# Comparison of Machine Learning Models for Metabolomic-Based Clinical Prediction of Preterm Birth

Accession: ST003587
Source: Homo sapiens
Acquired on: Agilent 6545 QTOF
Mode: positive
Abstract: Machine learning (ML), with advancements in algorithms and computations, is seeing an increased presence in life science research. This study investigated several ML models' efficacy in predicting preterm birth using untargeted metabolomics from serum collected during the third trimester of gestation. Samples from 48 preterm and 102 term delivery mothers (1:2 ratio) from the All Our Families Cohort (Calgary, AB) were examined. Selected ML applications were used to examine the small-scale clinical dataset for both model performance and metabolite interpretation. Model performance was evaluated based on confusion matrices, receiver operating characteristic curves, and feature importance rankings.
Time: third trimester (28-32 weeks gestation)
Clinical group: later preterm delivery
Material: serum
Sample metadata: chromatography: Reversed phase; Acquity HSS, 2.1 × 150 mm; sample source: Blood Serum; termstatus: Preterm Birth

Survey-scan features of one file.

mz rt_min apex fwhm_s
251.020 1.43 5.9e2 7
94.018 1.43 4.0e2 3
91.505 1.43 4.3e2 7
109.045 1.45 5.7e2 7
86.060 1.46 1.2e3 6
235.000 1.46 4.5e2 12
262.059 1.46 3.5e2 4
98.060 1.46 5.7e2 9
108.531 1.46 4.9e2 5
83.020 1.47 3.8e2 6
112.955 1.47 3.3e2 5
87.063 1.47 3.3e2 5
170.012 1.48 4.7e2 7
56.999 1.49 3.5e2 3
191.972 1.50 9.4e2 20
128.071 1.50 8.9e2 7
131.929 1.50 4.7e2 25
182.985 1.52 1.6e3 68
109.076 1.52 7.6e2 4
139.963 1.52 3.9e2 23
97.969 1.52 9.4e2 68
87.924 1.52 4.5e2 23
88.932 1.53 1.0e3 73
286.043 1.53 1.1e3 26
163.018 1.54 5.3e2 28
130.966 1.54 3.9e2 7
202.180 1.56 1.3e3 5
140.951 1.57 3.7e2 5
56.999 1.57 3.4e2 4
198.989 1.58 7.8e2 17
127.072 1.58 3.6e2 18
141.072 1.58 3.4e2 3
181.025 1.59 3.9e2 3
198.148 1.59 4.3e2 8
161.029 1.59 4.1e2 29
175.060 1.60 8.6e2 6
237.035 1.60 5.1e2 7
162.036 1.61 6.5e2 8
172.096 1.62 1.5e3 5
122.964 1.62 9.9e2 177
